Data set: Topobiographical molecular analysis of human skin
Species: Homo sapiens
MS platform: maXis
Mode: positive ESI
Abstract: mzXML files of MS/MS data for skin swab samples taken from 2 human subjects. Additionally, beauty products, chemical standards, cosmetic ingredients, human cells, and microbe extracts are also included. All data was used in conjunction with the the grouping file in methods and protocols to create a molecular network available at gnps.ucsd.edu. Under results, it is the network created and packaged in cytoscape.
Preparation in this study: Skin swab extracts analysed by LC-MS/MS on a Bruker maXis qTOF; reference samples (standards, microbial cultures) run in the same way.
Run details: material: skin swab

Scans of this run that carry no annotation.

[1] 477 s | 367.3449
[365.1866,563],[365.1352,10000],[274.2735,669],[243.0982,775],[221.0369,880],[216.1809,775],[171.1118,669],[145.1001,810],[125.1350,845],[121.0567,775],[117.0673,810],[111.0525,845],[109.1002,704],[105.0740,951],[94.0717,810]

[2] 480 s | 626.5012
[609.4531,5821],[588.4020,4365],[581.4610,10000],[566.5311,3455],[537.4333,3639],[433.8615,3819],[425.3369,3455],[399.2195,7277],[371.8482,4002],[365.1313,3639],[359.2515,3819],[328.7490,3455],[307.9678,3455],[281.1016,3639],[257.9330,3819],[242.0913,3819],[239.1683,3639],[201.1010,3455],[195.1461,4911],[161.0791,4365],[130.0598,4545],[107.0828,4545]

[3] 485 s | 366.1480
[106.0361,10000]

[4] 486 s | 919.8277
[885.8145,1510],[789.9901,10000],[678.9692,1207],[677.9769,7510],[657.9730,1510],[655.9749,1584],[601.5214,1434],[565.9642,3245],[545.9584,1925],[473.9558,1245],[453.9513,1434],[451.9552,1472],[433.9447,1283],[341.9355,2075],[321.9265,1774],[319.9297,1207],[301.9222,1434],[299.9290,2378],[271.9478,1207],[247.9345,2378],[245.9349,1736],[227.9220,1547]

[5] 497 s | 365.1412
[256.9122,6973],[243.0976,10000],[201.0445,6064],[136.0657,5758],[111.1175,6064]

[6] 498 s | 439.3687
[437.3221,8424],[421.3392,6054],[419.3541,5525],[394.8155,6054],[309.1937,5263],[276.9139,6054],[258.8279,5000],[240.0786,5000],[231.1768,6579],[223.1198,5000],[195.1211,10000],[184.8904,5000],[183.2033,5791],[176.1152,6316],[158.9640,6316],[149.0944,5000],[136.0797,5791],[129.9918,6316],[128.0655,5000],[109.1002,6579],[107.9683,5525],[96.0936,5263]

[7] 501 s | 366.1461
[364.3833,8152],[338.8943,8523],[244.8398,8152],[244.1062,10000],[243.0983,6671],[111.1196,9265],[107.9652,8894]

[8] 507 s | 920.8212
[884.7788,2009],[883.7739,1818],[789.9944,10000],[677.9797,8423],[604.5355,2776],[603.5389,1866],[602.5193,1770],[601.5165,3635],[565.9675,2822],[563.9525,1722],[545.9569,3589],[454.9348,2249],[453.9454,4690],[341.9358,2440],[321.9295,1675],[319.9287,2871],[299.9184,1627],[256.9623,1627],[250.9105,2153],[236.9568,1627],[230.9234,1770],[229.9208,2393]

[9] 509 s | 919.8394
[915.7642,1750],[884.7870,2400],[789.9916,10000],[677.9774,8052],[657.9652,2700],[603.5316,5098],[601.5222,4800],[565.9629,5352],[563.9619,1600],[545.9543,2649],[453.9489,2749],[360.9187,1650],[350.9640,1899],[341.9451,1899],[337.9394,2300],[321.9289,7202],[309.9420,1600],[250.9078,1550],[247.9285,1550],[245.9359,2350],[232.9226,1600],[95.0847,1650]

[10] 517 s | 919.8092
[917.7791,2922],[883.7739,4717],[808.0096,2871],[791.0034,2000],[789.9855,10000],[678.9739,1948],[677.9753,5181],[604.5259,1846],[603.5239,3691],[602.5178,3999],[601.5201,3025],[566.9641,2512],[565.9619,7539],[545.9558,2871],[453.9486,3127],[451.9546,1948],[433.9352,2102],[431.9434,1846],[339.2923,2615],[321.9296,5181],[320.9220,1794],[299.9277,1897]

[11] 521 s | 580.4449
[578.4452,4956],[577.9456,10000],[577.4466,6923],[571.9031,3333],[571.4120,5554],[569.9327,5982],[569.4322,6923],[568.9296,4872],[485.3725,1966],[482.8747,1880],[386.3052,1880],[304.9745,1880],[289.2353,2222],[279.2246,1966],[269.7174,3845],[243.1875,1795],[241.2012,1966],[231.1940,2478],[214.1558,1880],[173.1521,3589],[116.0820,2051],[104.9090,2051]

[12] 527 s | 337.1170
[335.2192,8183],[319.2943,10000],[249.2177,8638],[182.0051,8638],[167.1405,10000]

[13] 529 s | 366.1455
[270.9909,7691],[243.1022,10000],[165.0753,8460]

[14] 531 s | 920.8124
[918.7878,3486],[917.7613,4229],[883.7629,3142],[790.9914,3601],[789.9937,10000],[677.9771,6455],[657.9640,2285],[603.5323,2629],[602.5167,2285],[601.5156,3713],[565.9641,3542],[543.9731,2915],[454.9266,2915],[433.9466,2457],[348.9712,2172],[341.9372,3772],[339.2804,2057],[321.9300,5659],[320.9165,2172],[319.9345,2343],[247.9295,2172],[175.9928,2229]

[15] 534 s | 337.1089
[335.2074,3335],[319.2761,3542],[273.0501,4794],[224.8754,3960],[184.8891,10000],[161.0993,4375],[151.1002,4375],[91.0497,3960]

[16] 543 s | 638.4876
[636.9872,1289],[636.4932,6328],[635.9901,6641],[635.4888,10000],[629.9490,1289],[629.0010,1133],[626.9792,2695],[611.1344,859],[448.3083,898],[444.3490,1055],[417.3007,820],[385.7998,938],[297.2708,898],[291.2210,977],[290.2299,859],[272.7118,938],[269.7169,1484],[267.2239,859],[233.1688,1133],[214.1570,898],[175.1298,1406],[173.1536,4648]

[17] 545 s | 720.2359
[718.7058,5744],[718.5297,5531],[717.5101,6597],[715.2018,5318],[714.6020,4892],[714.2066,8931],[705.6959,5105],[704.6875,7017],[549.4510,5744],[370.7985,5744],[359.7604,5105],[327.7585,5105],[315.1900,4679],[310.2714,5318],[283.2635,7659],[233.1729,10000],[175.1298,5744],[173.1509,8505],[117.0915,8505],[115.1145,9784],[115.0760,4892],[108.0850,5744]

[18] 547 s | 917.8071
[915.9916,3600],[915.7477,6102],[915.6595,2800],[915.0060,2999],[790.9836,3300],[789.9880,10000],[769.9944,3799],[677.9789,4700],[603.5410,3799],[602.5247,4801],[601.5042,2699],[579.5117,3401],[565.9639,7200],[563.9766,4301],[545.9616,4601],[433.9391,4899],[388.2850,2999],[362.2648,2699],[339.2787,5000],[321.9289,5502],[299.9275,3300],[140.1521,2699]

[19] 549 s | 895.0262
[889.3300,1119],[877.7844,1268],[859.7770,1045],[612.4185,1157],[604.5362,1604],[603.5342,3879],[601.5147,1008],[578.5173,3284],[577.5176,10000],[554.3675,1045],[496.8352,970],[467.2972,1045],[447.3051,970],[438.6666,1045],[313.1958,1119],[271.1908,1082],[265.2528,1829],[233.1756,2126],[175.1297,2201],[157.1222,1530],[125.0930,970],[117.0917,1418]

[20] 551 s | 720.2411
[718.5960,4385],[718.1660,5088],[717.5073,6667],[716.1765,5264],[715.8658,7018],[715.5648,4561],[714.5377,4561],[592.4507,5088],[554.7769,4385],[541.8998,4385],[468.3075,4385],[429.2830,5088],[327.7587,4385],[231.1921,4036],[221.2264,4209],[200.0171,4209],[178.0944,5791],[177.0882,5439],[174.1566,4036],[173.1539,10000],[157.1246,4561],[117.0884,6139]

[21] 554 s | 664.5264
[662.1664,3860],[657.0121,4034],[656.5125,6839],[656.4781,7890],[655.9905,10000],[649.6630,5085],[627.7349,3509],[426.4188,3860],[364.7704,3860],[347.2829,3683],[347.2347,4209],[323.2031,3860],[319.7418,4209],[311.2982,4209],[299.2382,5962],[298.7363,6839],[231.1992,3509],[175.1613,4209],[175.1271,5438],[173.1514,7366],[133.0842,4383],[131.0866,4736]

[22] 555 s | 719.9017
[717.4937,4738],[716.5342,6665],[716.4827,4036],[716.1956,4738],[716.1526,4210],[714.5248,7718],[714.1913,8072],[706.7029,7194],[658.1288,5964],[377.1961,5964],[345.1262,4911],[330.2466,5089],[328.2552,5089],[322.9065,4387],[234.1803,5089],[214.1598,4561],[185.1296,4036],[177.0885,9476],[175.1313,6843],[173.1512,10000],[117.0938,7194],[115.1103,5613]

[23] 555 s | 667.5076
[665.5078,3524],[665.0150,10000],[664.5120,8415],[658.4807,947],[656.5052,1894],[656.0079,2652],[648.6677,909],[541.4273,1213],[499.0191,872],[419.3174,872],[414.8348,833],[383.3216,872],[357.2832,796],[327.2259,796],[260.9367,1061],[238.9032,796],[174.1560,1478],[173.1489,1326],[119.0807,947],[118.1324,796],[117.0900,1894],[113.0603,909]

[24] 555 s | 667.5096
[665.5154,7158],[665.0139,9107],[664.5099,10000],[664.2560,858],[658.4627,1419],[657.0073,1254],[656.4986,1452],[655.9936,1946],[579.8829,1121],[463.8522,858],[444.3687,825],[432.9926,891],[412.9787,825],[357.2836,792],[321.9108,1155],[316.9044,858],[295.2732,891],[295.2316,990],[231.1940,1056],[176.1390,858],[173.1518,1617],[115.1113,2342]

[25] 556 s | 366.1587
[364.1141,9583],[282.9648,10000],[243.1017,5417],[179.0887,7498],[160.8976,7915],[151.0953,7915]

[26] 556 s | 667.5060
[665.5072,3125],[665.0117,8113],[664.5914,717],[664.5107,10000],[664.3533,457],[663.5746,549],[658.4749,853],[656.9969,442],[656.5068,1250],[655.9946,1799],[503.1468,457],[414.2968,457],[297.2798,457],[270.2240,1174],[269.7184,961],[243.1775,975],[233.1769,808],[231.1959,488],[174.1577,732],[173.1535,1006],[157.1186,594],[115.1111,1326]

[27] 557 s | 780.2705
[778.5913,5340],[778.2554,10000],[778.0276,1004],[777.9237,7489],[777.6035,1183],[777.2561,1362],[774.2156,1075],[772.9113,1291],[737.5167,1004],[495.4418,896],[476.6999,932],[476.5132,932],[381.2927,1111],[371.2376,1004],[370.8024,932],[313.1986,968],[231.1942,3010],[217.1731,860],[175.1342,1720],[173.1526,1684],[117.0922,2008],[115.1110,2976]

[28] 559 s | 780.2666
[778.5878,6597],[778.2521,10000],[777.9246,6621],[772.9109,733],[637.1748,786],[540.4111,942],[458.0254,681],[429.3017,681],[371.1124,707],[327.7476,733],[298.7398,654],[289.2311,1466],[283.1987,681],[233.1734,890],[231.1941,2749],[214.1541,733],[176.1324,1125],[175.1338,890],[173.1525,2695],[159.1373,628],[117.0898,1125],[115.1119,3088]

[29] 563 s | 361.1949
[345.0824,460],[319.2554,438],[192.9404,438],[164.0798,1444],[163.0753,10000],[162.9091,416],[126.0978,416],[124.1187,416],[107.9683,1969],[105.0341,2209],[99.0532,503]

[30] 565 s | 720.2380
[717.5258,3906],[717.3779,5159],[716.5253,8284],[716.1852,5312],[715.8846,3750],[714.8695,6562],[714.5442,5938],[705.5024,7812],[515.7191,3594],[487.3246,3750],[371.2471,6250],[297.8888,4062],[272.7039,3750],[233.1748,10000],[232.1961,4062],[231.1652,3594],[223.2717,3906],[175.1381,6562],[173.1537,6409],[117.0920,9062],[115.1142,5312],[106.0425,3594]

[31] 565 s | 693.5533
[692.0394,3771],[691.7559,8768],[691.5034,10000],[691.2551,5941],[690.6898,3489],[690.5261,3395],[690.2775,3771],[690.0476,3585],[689.7013,3018],[688.2453,3113],[687.7447,4243],[687.5205,3395],[687.4854,3489],[687.2441,3302],[680.4750,3018],[496.3368,3867],[389.2469,3302],[325.2192,4811],[233.1753,4432],[157.1236,2924],[117.0926,2924],[115.1110,2829]

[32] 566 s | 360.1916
[358.2429,588],[321.1198,672],[199.1466,645],[192.9530,700],[190.9026,504],[164.0769,1709],[163.0746,10000],[107.9658,1121],[106.0362,588],[105.0579,616],[105.0335,2297]

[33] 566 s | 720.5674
[718.4929,3420],[718.1821,3158],[717.5073,4340],[715.7197,3158],[715.2106,3553],[714.5370,10000],[714.2016,5131],[706.4980,4738],[705.5057,5394],[671.4808,3289],[658.5507,3420],[583.4078,3158],[573.4383,3420],[456.6785,3553],[269.7273,3947],[263.2256,3158],[254.9408,3158],[231.1944,5791],[173.1532,8943],[117.0907,7238],[115.1166,4078],[108.0852,3158]

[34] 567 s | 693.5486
[692.0198,3973],[691.7570,4171],[691.5107,10000],[690.5137,2186],[690.0125,1854],[688.7318,3245],[687.9962,2318],[687.4916,2914],[686.2641,2714],[686.0164,1854],[685.5135,2914],[685.0172,1920],[420.7725,1854],[298.7435,1788],[269.7203,1987],[234.1811,1987],[215.1534,1788],[175.1326,2251],[173.1532,2582],[117.0905,2914],[115.1133,2714],[108.0913,1788]

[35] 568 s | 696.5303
[694.5334,2983],[694.0314,8442],[693.5292,10000],[693.2416,793],[686.0261,1111],[685.5231,1333],[685.0111,1809],[680.4510,1174],[679.4530,825],[678.6686,857],[554.3663,1174],[534.8373,825],[521.4004,1016],[438.7789,952],[325.2081,825],[241.2014,825],[233.1754,1333],[214.1601,857],[201.1068,762],[175.1325,952],[173.1508,2063],[115.1092,1206]

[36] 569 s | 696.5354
[694.5345,3132],[694.4182,486],[694.0309,10000],[693.5303,6123],[692.9857,401],[687.4829,529],[685.5146,1230],[685.0119,415],[543.4003,429],[352.7285,429],[269.7170,558],[233.1716,486],[173.1536,1230],[117.0910,515],[116.1164,644],[115.1129,873]

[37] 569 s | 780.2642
[778.5925,8151],[778.2545,10000],[777.9211,8373],[773.8839,1086],[772.5823,2077],[772.2532,1023],[601.4260,1279],[465.3306,1055],[371.2407,1055],[347.2808,1279],[291.2151,1470],[289.2326,1119],[234.1755,1310],[233.1749,2428],[231.1925,1885],[214.1510,1119],[185.1342,1406],[175.1331,2524],[173.1519,2461],[117.0910,1598],[115.1116,1661],[115.0754,1342]

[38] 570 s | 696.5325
[694.5325,5267],[694.1241,624],[694.0317,10000],[693.5295,8776],[692.9966,1640],[692.4865,993],[687.5042,970],[686.0349,832],[685.5112,762],[685.0170,1640],[679.4555,624],[612.3887,693],[474.3113,624],[412.9747,600],[369.2575,947],[347.2699,693],[327.7609,693],[289.2364,877],[231.1904,832],[173.1526,1871],[117.0883,924],[115.1110,1317]

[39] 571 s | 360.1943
[165.0728,442],[164.0791,742],[163.0756,10000],[133.1021,442],[107.9682,1166],[105.0339,2510]

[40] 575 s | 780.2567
[778.6696,594],[778.5899,10000],[778.2581,9781],[778.1575,901],[778.0841,955],[777.9222,8969],[776.5537,793],[774.2304,756],[772.9199,865],[772.5848,1135],[772.2470,865],[621.4231,703],[429.2780,811],[347.2801,649],[322.8967,594],[298.7440,1099],[233.1738,1964],[231.1952,883],[174.1564,666],[173.1537,1603],[117.0910,1621],[115.1116,1081]

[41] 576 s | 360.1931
[226.9524,665],[164.0770,2100],[163.0748,10000],[123.9395,416],[107.9692,769],[105.0328,2703]

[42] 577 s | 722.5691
[720.8776,5025],[720.7740,1903],[720.5525,4734],[720.2112,6049],[719.8801,10000],[719.5737,2586],[719.5075,1464],[715.2120,2197],[714.8636,1708],[714.5536,1512],[714.1996,1659],[706.6976,1318],[705.5029,1805],[579.3571,1318],[429.2819,1708],[356.7731,1464],[295.2614,1512],[291.2191,1318],[233.1770,3514],[133.0839,1268],[117.0909,2049],[115.1092,3561]

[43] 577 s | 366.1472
[363.1705,4284],[243.0971,10000],[227.9631,4081],[123.1196,4284],[106.0466,4081]

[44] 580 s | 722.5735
[721.0437,1104],[720.8832,1779],[720.7708,1227],[720.6273,1135],[720.5468,4907],[720.2145,10000],[719.8814,5645],[717.4970,1074],[714.5397,889],[714.2035,1288],[706.6931,1196],[706.4974,1381],[705.5005,1871],[289.2738,859],[289.2389,1104],[243.1724,1472],[231.1951,1779],[175.1299,1503],[173.1520,1595],[117.0890,2117],[115.1105,1166],[108.0851,1565]

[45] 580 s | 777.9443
[775.6300,2249],[774.5802,5583],[774.2294,2714],[772.9174,4498],[772.5645,4575],[771.6185,2093],[543.3683,2946],[540.4248,2558],[405.3214,2481],[379.2964,3411],[358.2766,2172],[291.2085,3100],[289.2408,2869],[257.1581,2172],[234.1783,3257],[231.1951,3645],[175.1343,6977],[174.1569,2714],[173.1518,7054],[118.0946,3023],[117.0898,10000],[115.1093,8841]

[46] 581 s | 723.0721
[721.5336,8199],[721.3196,6825],[721.2220,2375],[721.0461,1740],[720.8892,3581],[720.5530,10000],[720.4720,1639],[720.2791,1238],[720.2149,6792],[719.8785,6993],[715.2007,1238],[715.0461,1371],[714.8793,1171],[714.5488,1539],[714.0428,1639],[706.7023,1272],[369.2603,1272],[291.2145,1238],[269.7191,1439],[233.1809,2107],[173.1535,4049],[115.1113,1138]

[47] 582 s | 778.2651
[778.2560,10000],[775.5936,637],[775.5602,585],[774.6194,482],[774.5608,861],[773.6028,482],[545.3604,447],[483.8410,465],[452.8409,430],[429.2763,930],[423.3660,585],[371.2393,533],[369.2590,637],[301.2172,430],[292.3061,654],[291.2149,516],[233.1740,1239],[231.1929,1273],[175.1311,792],[173.1523,1549],[117.0903,1927],[115.1121,1153]

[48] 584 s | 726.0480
[724.5143,730],[724.3503,927],[724.0518,2415],[723.8604,1348],[723.5571,4353],[723.0501,10000],[722.5516,6459],[722.3218,814],[717.5547,758],[715.0478,1180],[714.5298,1123],[706.5013,842],[685.4340,786],[453.8398,814],[429.2798,871],[265.1997,702],[243.1721,702],[177.0927,814],[175.1331,758],[173.1522,2556],[117.0900,2415],[115.1103,1684]

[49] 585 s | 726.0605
[724.5076,918],[724.1875,1076],[724.0571,2184],[723.5557,5474],[723.3197,1329],[723.1934,1202],[723.1782,1741],[723.0541,10000],[722.5516,5156],[716.5410,854],[714.5504,759],[714.0333,1108],[705.4946,886],[369.2577,791],[357.3514,728],[328.2701,949],[309.2815,1202],[298.7360,791],[231.1948,1234],[174.1571,1013],[173.1543,2913],[115.1105,1836]

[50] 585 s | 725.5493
[723.8517,1059],[723.5532,3552],[723.4271,467],[723.3249,498],[723.1859,1090],[723.0524,7649],[722.8719,561],[722.5518,10000],[722.3278,1184],[722.2013,1978],[721.8782,1714],[721.5282,717],[716.5256,498],[714.0302,530],[504.3635,452],[485.3424,467],[289.2398,670],[233.1705,686],[173.1530,701],[141.1095,452],[117.0922,1184],[115.1092,686]

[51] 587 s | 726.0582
[724.0627,1395],[723.9707,1106],[723.5476,4905],[723.3224,1923],[723.1799,2645],[723.0593,4040],[722.8790,2115],[722.5494,10000],[722.3201,1923],[722.1957,1395],[716.8596,1346],[716.5305,1106],[484.8693,1202],[330.2396,1250],[289.2389,1154],[270.7292,1202],[237.1747,1298],[216.9220,1442],[214.1484,1395],[173.1533,1058],[117.0884,1058],[115.1120,1923]

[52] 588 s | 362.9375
[226.9428,4058],[221.0725,3333],[165.0804,2898],[164.0791,9419],[163.0757,10000],[158.9617,3333],[133.0837,3188],[106.0402,2754],[105.0332,5654]

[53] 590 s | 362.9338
[344.2072,1885],[297.9878,1639],[294.9514,1639],[283.0047,1558],[256.0971,1558],[243.0875,1968],[226.9493,4426],[164.0801,2705],[163.0735,10000],[158.9626,3362],[123.9414,1639]

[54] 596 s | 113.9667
[113.9634,10000],[112.0732,646],[111.9667,677],[110.9772,677],[110.0114,831],[108.9611,615],[103.0097,769],[101.0098,739],[97.9482,707],[89.9357,585]
